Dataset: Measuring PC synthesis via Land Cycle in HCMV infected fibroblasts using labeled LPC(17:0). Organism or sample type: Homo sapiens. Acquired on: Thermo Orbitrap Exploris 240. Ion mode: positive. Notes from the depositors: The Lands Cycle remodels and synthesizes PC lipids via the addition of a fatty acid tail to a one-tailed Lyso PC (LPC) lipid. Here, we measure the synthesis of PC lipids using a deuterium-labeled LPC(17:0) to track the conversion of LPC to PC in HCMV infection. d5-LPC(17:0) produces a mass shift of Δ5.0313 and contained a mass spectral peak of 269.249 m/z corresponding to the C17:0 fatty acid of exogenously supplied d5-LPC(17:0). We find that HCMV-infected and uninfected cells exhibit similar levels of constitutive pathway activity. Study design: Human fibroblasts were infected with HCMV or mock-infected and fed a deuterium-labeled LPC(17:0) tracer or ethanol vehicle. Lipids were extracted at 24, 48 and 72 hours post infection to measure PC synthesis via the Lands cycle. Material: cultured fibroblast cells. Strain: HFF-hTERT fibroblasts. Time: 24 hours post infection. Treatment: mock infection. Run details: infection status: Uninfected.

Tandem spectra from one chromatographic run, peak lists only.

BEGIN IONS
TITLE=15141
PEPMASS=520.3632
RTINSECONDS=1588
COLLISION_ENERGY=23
456.3119 97
405.8683 100
186.1119 96
121.1504 83
71.0607 83
63.0451 87
62.9446 76
END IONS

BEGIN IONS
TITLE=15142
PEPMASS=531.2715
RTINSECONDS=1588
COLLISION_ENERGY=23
531.2709 100
250.8448 7
153.8048 7
110.0477 6
57.9173 6
56.9639 6
END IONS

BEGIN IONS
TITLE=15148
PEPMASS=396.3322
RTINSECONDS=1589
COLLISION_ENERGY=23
382.4383 100
285.7399 78
257.0533 86
245.0894 88
222.8944 81
201.1909 87
178.1296 77
155.9291 77
126.9634 75
88.9780 77
82.9454 81
END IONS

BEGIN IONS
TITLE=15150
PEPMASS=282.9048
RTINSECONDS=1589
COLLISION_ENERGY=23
273.2642 24
204.2102 21
203.0851 100
101.8918 21
95.1176 20
END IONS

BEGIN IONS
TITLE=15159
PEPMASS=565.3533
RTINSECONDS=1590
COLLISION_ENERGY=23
419.7182 94
338.9181 100
242.1066 93
120.1153 89
END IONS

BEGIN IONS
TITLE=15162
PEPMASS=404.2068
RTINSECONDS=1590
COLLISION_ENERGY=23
136.7432 84
127.3868 100
100.5754 75
76.8420 77
74.3972 79
54.3130 70
53.4363 76
53.3728 70
50.4269 91
END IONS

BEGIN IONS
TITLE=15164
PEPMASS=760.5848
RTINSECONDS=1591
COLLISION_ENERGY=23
760.5871 28
505.1064 31
504.1074 16
503.1060 15
431.0891 22
429.0885 17
417.0346 22
360.0297 15
355.0705 20
301.0595 31
300.0633 27
299.0619 45
281.0519 21
184.0732 100
END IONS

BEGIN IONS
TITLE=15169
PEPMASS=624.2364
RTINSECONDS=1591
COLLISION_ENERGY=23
603.9381 78
441.9368 81
392.8872 79
295.1034 100
239.0943 100
221.0853 83
END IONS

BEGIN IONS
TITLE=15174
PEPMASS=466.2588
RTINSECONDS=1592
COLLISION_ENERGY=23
300.0026 90
253.1487 91
205.0477 95
199.1683 80
82.0743 93
64.9885 95
56.0850 100
END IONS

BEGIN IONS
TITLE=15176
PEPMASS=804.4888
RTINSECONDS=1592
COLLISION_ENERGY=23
460.7676 58
437.1535 60
418.4367 50
383.2081 57
377.0667 61
373.2167 63
269.1571 56
237.7906 54
202.0886 100
154.9621 54
134.8398 60
133.0861 63
105.0702 64
89.0600 95
END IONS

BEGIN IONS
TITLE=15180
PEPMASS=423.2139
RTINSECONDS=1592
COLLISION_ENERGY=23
423.2139 100
417.6806 2
306.9048 2
295.8200 2
225.9853 2
205.2283 2
183.9113 2
179.9343 2
107.0134 2
END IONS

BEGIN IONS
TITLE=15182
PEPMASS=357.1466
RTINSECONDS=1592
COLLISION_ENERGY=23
357.1467 100
287.0066 11
238.7285 11
156.1267 11
91.0573 9
83.9004 9
73.0467 13
END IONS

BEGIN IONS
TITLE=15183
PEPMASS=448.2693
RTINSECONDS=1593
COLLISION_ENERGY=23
442.8139 81
232.2827 100
87.0423 92
END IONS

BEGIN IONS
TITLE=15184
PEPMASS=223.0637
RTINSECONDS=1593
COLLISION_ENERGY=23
223.0636 100
107.7174 9
97.7896 7
90.4606 9
82.4432 8
79.7056 9
78.6255 8
67.7793 10
54.6852 8
53.1509 9
END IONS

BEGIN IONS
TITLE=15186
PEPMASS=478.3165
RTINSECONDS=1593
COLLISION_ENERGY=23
231.2432 82
198.2009 97
155.8858 84
112.0113 84
104.0469 88
57.9890 100
END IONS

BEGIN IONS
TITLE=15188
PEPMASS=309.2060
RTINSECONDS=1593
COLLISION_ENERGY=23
309.2044 100
181.4171 65
163.7718 64
133.5253 64
123.8147 67
97.6412 65
95.6580 62
83.5425 73
79.1840 69
77.2182 60
71.4645 65
70.1786 60
69.9757 64
54.7222 62
END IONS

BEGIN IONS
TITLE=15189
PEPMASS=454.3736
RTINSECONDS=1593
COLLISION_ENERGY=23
437.3472 100
277.9819 98
276.2374 84
246.8006 93
END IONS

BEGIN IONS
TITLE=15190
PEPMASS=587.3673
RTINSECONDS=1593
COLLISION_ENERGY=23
553.1763 55
394.9863 60
349.2147 60
347.8149 52
326.8504 60
279.9234 54
271.0287 54
234.2641 53
231.1332 54
133.0860 56
105.0697 100
89.0600 83
74.8877 56
END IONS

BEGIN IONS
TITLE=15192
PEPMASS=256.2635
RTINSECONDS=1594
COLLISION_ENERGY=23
256.2633 100
END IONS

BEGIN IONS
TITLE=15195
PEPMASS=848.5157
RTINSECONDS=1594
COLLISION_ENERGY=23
752.7417 68
652.9679 68
576.8515 67
572.4262 67
556.3424 78
321.9830 63
226.9995 73
219.8168 61
145.0320 59
133.0857 100
121.9065 55
113.1321 65
END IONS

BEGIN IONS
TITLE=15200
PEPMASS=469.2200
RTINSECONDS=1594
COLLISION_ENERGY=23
469.2193 100
114.8884 8
86.9034 8
55.9139 7
53.0504 7
END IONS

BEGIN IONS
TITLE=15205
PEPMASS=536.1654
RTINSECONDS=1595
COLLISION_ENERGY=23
503.1081 42
299.0621 100
281.0510 23
163.9176 24
152.9038 28
END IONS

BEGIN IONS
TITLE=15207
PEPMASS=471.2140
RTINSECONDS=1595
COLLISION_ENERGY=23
471.2142 100
433.8492 4
335.3674 4
223.1888 4
195.1304 4
160.1288 4
108.0844 4
59.9018 5
END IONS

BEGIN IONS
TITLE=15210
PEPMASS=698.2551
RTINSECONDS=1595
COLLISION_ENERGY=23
548.3026 46
369.1215 98
356.9947 60
329.8102 47
295.1020 100
288.0329 42
255.9779 43
239.0942 75
168.0575 48
END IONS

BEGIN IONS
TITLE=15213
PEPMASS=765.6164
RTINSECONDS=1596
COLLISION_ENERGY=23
687.7570 23
642.0598 22
268.6998 19
247.1697 25
203.0852 100
184.0735 75
149.0660 21
145.8222 22
END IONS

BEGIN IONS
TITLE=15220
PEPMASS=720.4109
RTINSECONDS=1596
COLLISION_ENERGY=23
488.7064 100
452.7386 85
111.9986 91
87.2879 84
86.5132 85
END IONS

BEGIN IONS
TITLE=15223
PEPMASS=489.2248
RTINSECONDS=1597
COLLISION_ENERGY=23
489.2256 100
418.9940 3
164.1107 3
156.9121 2
77.9882 2
END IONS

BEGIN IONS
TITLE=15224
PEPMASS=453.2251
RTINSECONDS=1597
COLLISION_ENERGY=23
453.2243 100
239.3366 6
214.5304 7
200.4674 6
139.2034 5
119.9316 6
116.6462 5
114.2727 5
97.3862 5
80.1921 6
64.1960 5
54.2217 5
51.5344 5
END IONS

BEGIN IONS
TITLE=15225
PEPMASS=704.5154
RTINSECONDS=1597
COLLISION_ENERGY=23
687.4866 61
322.0814 32
251.2397 36
184.0732 54
177.1118 49
174.8360 33
171.0717 32
133.0862 78
89.0599 100
END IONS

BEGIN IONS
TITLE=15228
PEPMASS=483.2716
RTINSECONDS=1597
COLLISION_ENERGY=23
467.3575 100
345.1856 36
330.0335 33
327.2013 34
273.2409 31
197.9415 36
177.1128 44
133.0860 76
89.0598 76
66.9443 31
END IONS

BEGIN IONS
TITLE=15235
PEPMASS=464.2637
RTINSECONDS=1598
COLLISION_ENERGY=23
428.1498 81
271.0106 100
210.1929 89
118.9520 94
END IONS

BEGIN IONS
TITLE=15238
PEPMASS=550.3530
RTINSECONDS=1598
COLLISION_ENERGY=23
442.0201 92
302.0297 100
161.9189 94
90.8811 93
END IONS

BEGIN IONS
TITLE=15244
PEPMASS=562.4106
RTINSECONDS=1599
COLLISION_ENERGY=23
458.0765 79
415.9324 83
327.2967 74
278.1095 80
215.2478 83
193.8245 75
174.0527 86
151.1250 100
141.1189 85
118.8447 82
83.9324 85
END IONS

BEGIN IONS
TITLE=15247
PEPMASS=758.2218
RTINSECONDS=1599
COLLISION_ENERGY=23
503.1071 54
429.0884 57
415.0367 42
359.0289 36
355.0702 47
341.0182 8
299.0617 100
281.0511 39
239.0950 17
225.0433 14
221.0846 20
184.0738 15
167.0559 8
149.0452 12
END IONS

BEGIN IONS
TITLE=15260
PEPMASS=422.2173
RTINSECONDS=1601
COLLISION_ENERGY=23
207.1542 99
156.8814 100
END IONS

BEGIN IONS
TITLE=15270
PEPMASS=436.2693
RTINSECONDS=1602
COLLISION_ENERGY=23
407.8236 56
290.1995 48
202.0657 100
82.9146 50
77.9047 54
65.0099 50
60.0206 49
END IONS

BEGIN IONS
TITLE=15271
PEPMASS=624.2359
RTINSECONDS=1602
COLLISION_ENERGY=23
540.7357 97
396.3227 100
258.9384 91
239.0943 94
112.8884 86
99.8997 93
90.9278 97
END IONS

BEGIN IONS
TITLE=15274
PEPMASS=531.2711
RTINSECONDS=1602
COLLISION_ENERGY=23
531.2712 100
508.3573 3
490.8587 5
391.8038 4
340.2689 3
220.1537 3
203.0851 19
131.8725 4
131.1241 4
124.9232 4
85.1106 3
END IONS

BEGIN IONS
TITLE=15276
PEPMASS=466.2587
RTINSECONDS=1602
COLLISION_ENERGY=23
432.0324 83
390.4340 86
371.4538 97
131.0572 100
99.9395 95
END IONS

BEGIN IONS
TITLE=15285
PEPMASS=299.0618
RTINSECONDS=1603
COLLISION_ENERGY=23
299.0615 84
281.0501 28
225.1274 100
170.1609 24
60.9009 26
59.0357 24
52.0302 26
END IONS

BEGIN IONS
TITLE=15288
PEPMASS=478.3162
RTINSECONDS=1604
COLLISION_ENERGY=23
465.0322 98
311.6375 96
235.5860 94
147.2368 88
97.7206 88
74.9484 87
59.0407 83
56.6448 88
51.1347 100
END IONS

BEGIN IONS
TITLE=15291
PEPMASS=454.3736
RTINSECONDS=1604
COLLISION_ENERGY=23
442.7594 40
437.3493 100
434.9313 39
326.9592 42
234.2030 46
89.0594 46
END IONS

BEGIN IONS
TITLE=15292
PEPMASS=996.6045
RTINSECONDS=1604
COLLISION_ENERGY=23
656.5194 52
614.7530 52
565.5704 56
477.2816 73
442.6852 56
293.2387 62
196.8494 50
133.0861 100
110.9991 57
105.0698 89
END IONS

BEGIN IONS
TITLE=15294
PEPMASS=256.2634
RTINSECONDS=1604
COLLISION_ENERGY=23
256.2632 100
END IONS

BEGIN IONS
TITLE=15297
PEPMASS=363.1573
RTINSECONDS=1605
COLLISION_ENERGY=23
363.1545 100
307.1093 41
269.1246 9
243.7818 9
233.0549 12
211.1457 7
185.1658 7
138.8972 8
88.9781 8
END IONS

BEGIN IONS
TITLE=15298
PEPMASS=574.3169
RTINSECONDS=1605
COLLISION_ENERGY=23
488.3452 79
455.2869 79
312.7000 100
251.0415 79
215.7843 97
133.0861 79
119.0151 73
62.9491 84
END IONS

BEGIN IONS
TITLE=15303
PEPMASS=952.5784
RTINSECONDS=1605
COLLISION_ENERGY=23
952.5903 35
482.9677 30
424.0992 26
368.2915 29
356.8995 29
329.1905 45
313.7710 28
291.9709 31
232.1140 30
198.9344 29
177.1118 51
145.8456 31
133.0860 100
105.0698 50
END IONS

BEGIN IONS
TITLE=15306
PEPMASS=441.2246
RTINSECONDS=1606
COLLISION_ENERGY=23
441.2246 100
399.1602 1
354.0138 1
298.7806 2
241.8016 2
119.8363 2
54.9279 2
END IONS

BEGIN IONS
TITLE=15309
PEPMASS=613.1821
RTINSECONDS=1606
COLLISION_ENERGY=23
497.9714 28
358.0683 71
357.0696 79
356.0718 100
355.0701 48
208.1931 30
202.2222 26
88.9781 27
END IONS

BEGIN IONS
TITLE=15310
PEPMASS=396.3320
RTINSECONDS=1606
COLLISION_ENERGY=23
378.3364 65
347.6950 44
346.3254 46
191.0563 37
136.0519 35
134.1175 100
116.1070 87
END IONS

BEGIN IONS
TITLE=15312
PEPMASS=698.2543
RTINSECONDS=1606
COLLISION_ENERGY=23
620.3845 38
369.1218 53
302.9071 35
295.1023 92
239.0949 100
158.9845 35
151.8585 33
END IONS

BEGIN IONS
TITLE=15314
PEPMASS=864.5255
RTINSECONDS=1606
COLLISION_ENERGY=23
862.5994 56
831.9141 57
639.3707 55
635.2886 60
556.1266 86
541.0016 52
442.3592 54
422.2583 59
329.1909 79
177.1121 60
133.0862 100
126.0256 59
121.8638 60
105.0698 76
END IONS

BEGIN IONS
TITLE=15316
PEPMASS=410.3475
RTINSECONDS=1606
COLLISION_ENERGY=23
406.1823 100
403.7627 96
314.0916 87
282.2118 89
281.0121 91
79.9512 100
65.0943 95
END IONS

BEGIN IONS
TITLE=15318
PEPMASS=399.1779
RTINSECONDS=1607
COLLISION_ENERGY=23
399.1777 100
381.3557 1
380.3533 1
296.2953 1
199.0729 1
140.0967 1
135.0998 1
134.1174 3
116.1068 2
79.9143 1
58.0496 1
END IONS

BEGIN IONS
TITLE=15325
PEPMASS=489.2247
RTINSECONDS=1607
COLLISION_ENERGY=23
489.2252 100
418.9962 2
152.0620 2
123.9959 2
112.8776 2
97.0348 3
67.9063 3
53.0570 2
52.0284 3
END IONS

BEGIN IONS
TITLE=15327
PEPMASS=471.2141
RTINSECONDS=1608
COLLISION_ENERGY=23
471.2141 100
191.2311 5
89.9257 6
END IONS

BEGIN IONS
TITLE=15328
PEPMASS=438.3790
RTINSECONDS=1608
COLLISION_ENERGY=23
311.8212 43
254.2270 46
239.1493 100
173.0269 40
137.9780 42
113.0536 44
104.9101 39
102.1082 55
82.9069 47
62.9248 47
END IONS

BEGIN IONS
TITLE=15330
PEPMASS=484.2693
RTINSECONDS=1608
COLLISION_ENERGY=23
484.2745 100
467.3588 28
467.0701 13
457.7189 16
391.2776 13
366.0621 14
154.9494 13
133.0858 25
89.0600 20
END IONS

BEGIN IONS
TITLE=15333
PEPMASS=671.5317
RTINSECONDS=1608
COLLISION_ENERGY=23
671.5344 46
654.5035 100
496.1765 36
485.9924 38
478.4245 53
325.1423 29
321.9921 37
72.9007 27
END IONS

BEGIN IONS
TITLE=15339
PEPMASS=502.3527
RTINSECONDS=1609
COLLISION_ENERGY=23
475.2253 31
452.2979 33
415.0340 75
359.2068 44
299.0611 100
281.0522 36
187.8522 32
178.0686 32
164.9239 29
146.9113 31
124.8751 35
121.0206 33
120.8505 33
76.8874 34
END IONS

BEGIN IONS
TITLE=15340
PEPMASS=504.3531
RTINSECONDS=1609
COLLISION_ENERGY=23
416.0367 63
300.0632 64
299.0626 100
197.0785 48
167.0563 58
146.9359 44
111.0499 45
110.8497 46
END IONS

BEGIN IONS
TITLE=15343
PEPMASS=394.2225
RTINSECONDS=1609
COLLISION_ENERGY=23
345.2008 79
265.7932 100
217.8648 77
153.1803 77
END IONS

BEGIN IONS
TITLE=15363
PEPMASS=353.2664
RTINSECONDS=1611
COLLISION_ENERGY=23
353.2664 100
211.1569 6
195.9771 4
97.1184 5
97.1122 4
59.0445 4
END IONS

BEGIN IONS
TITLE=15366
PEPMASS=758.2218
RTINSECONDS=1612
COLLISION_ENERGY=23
758.2278 6
503.1070 51
429.0886 53
415.0368 35
359.0284 35
355.0699 37
299.0617 100
281.0511 19
239.0952 25
225.0426 12
221.0847 16
184.0737 8
167.0557 12
149.0448 8
END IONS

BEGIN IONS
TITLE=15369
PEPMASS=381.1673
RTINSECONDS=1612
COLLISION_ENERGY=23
381.1673 100
304.9870 2
272.7434 2
202.0657 4
192.9948 2
69.8806 2
61.9979 2
57.9395 2
END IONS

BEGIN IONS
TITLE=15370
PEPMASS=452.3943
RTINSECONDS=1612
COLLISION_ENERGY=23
379.4130 55
239.1489 100
218.2071 57
193.0670 54
165.1147 69
138.9373 59
63.0140 62
END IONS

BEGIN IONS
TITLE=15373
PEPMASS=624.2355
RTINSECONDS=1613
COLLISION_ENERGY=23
488.2612 87
485.9717 81
432.3716 93
425.9027 81
374.8706 82
295.1034 98
247.8295 77
225.0441 89
216.2203 100
140.0211 83
END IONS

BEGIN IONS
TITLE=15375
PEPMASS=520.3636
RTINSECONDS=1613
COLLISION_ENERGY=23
446.3648 100
423.1512 94
195.0223 95
110.1038 99
89.0816 89
71.9603 95
END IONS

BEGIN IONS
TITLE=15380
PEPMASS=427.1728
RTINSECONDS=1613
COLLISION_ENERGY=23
427.1721 100
425.3765 5
293.7191 6
220.8536 6
213.0074 5
146.1590 6
50.0707 5
END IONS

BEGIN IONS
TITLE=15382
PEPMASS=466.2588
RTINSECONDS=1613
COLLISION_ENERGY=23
457.4594 100
421.7496 96
403.4603 91
330.0553 89
60.9544 93
END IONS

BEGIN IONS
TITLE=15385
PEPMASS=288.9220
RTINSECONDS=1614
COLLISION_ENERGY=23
225.6730 25
220.9348 100
133.3685 27
96.7429 33
90.9767 60
82.6395 25
62.3498 26
59.7171 27
53.5976 27
END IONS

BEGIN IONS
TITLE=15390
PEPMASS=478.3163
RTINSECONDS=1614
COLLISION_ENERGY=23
474.8708 82
373.8673 82
302.9507 88
286.8951 83
284.2492 81
234.2596 78
224.1504 87
163.1267 85
132.8553 100
87.8986 79
69.9589 85
END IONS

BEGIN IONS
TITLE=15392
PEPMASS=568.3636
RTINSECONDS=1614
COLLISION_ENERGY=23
395.6076 86
322.7174 86
161.4572 87
145.4946 98
142.4968 92
87.8555 88
85.7601 98
67.1215 87
63.2325 100
END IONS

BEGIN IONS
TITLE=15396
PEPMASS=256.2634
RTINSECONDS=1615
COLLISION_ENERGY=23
256.2632 100
END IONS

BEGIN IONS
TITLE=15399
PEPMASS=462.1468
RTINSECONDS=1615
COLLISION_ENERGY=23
339.2481 100
188.0173 72
83.9922 71
64.0813 66
END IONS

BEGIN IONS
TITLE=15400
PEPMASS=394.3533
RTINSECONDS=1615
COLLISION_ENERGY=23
152.5779 78
144.0292 82
88.9781 100
63.8458 79
60.2598 82
55.3451 71
50.2362 74
END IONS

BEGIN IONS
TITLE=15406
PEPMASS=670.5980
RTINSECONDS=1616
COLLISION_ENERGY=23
662.2112 83
472.4657 100
405.9253 81
337.3142 79
161.0455 76
90.8692 72
88.0305 73
86.9857 83
END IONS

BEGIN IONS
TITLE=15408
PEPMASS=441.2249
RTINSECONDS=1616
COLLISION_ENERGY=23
441.2245 100
383.6823 1
END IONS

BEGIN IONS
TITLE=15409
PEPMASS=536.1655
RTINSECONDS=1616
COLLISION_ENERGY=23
503.1083 60
415.0353 37
396.8871 31
299.0619 100
281.0526 32
91.0180 22
90.0982 24
62.9951 34
56.9432 26
END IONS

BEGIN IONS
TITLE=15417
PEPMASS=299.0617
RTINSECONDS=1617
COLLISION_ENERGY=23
299.0620 100
282.0410 31
241.2963 33
225.1271 97
146.9067 29
135.0803 35
108.1218 29
66.0300 34
END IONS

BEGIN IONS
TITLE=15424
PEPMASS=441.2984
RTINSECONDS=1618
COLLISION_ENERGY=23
441.2976 100
427.4308 10
355.2824 10
194.2511 9
89.9016 11
72.0815 10
END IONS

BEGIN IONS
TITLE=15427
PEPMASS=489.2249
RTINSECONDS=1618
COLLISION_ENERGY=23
489.2253 100
452.4263 2
418.9959 2
333.0338 2
157.8548 2
118.8839 2
72.0917 2
END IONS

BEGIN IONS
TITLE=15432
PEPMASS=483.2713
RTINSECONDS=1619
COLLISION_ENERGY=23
467.3546 78
211.8170 72
105.8846 66
89.0596 100
74.1018 56
END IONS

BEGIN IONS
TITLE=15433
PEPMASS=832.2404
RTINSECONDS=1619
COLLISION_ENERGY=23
677.3869 6
503.1087 12
429.0885 12
415.0372 14
359.0290 8
355.0699 100
299.0615 22
281.0518 18
260.1931 6
239.0953 18
221.0848 13
149.0448 7
111.0419 6
88.9782 7
END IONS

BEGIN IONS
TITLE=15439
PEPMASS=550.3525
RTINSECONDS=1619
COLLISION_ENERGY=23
493.7003 100
414.1220 85
248.7292 94
232.0606 89
223.2604 87
210.0956 100
125.8778 85
END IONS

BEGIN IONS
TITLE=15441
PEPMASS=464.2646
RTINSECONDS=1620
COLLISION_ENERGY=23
375.7191 71
374.2827 81
313.8941 83
288.1744 80
202.0656 100
184.8589 76
133.8888 76
72.8832 72
61.0079 81
END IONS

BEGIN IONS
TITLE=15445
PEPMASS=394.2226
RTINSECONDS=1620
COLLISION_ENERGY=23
331.7910 87
326.7963 86
209.1170 100
END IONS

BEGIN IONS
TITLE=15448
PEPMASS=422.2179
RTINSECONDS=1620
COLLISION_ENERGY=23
353.3363 100
238.4873 99
195.5136 94
115.1666 93
110.7320 95
96.5881 88
84.6173 91
64.6671 92
53.7533 93
END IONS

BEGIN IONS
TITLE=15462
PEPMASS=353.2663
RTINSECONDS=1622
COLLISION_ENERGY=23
353.2661 100
191.0666 2
128.0813 2
61.9086 2
END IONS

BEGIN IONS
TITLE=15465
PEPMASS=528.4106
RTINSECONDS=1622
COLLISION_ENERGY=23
528.4147 66
371.2280 100
351.9161 80
156.8223 64
137.8213 58
133.0863 75
89.0597 85
END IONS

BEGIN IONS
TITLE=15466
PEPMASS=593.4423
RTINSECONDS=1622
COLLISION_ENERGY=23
221.1387 82
202.0657 100
177.1129 93
171.1373 61
135.8741 59
133.0858 84
74.9437 67
END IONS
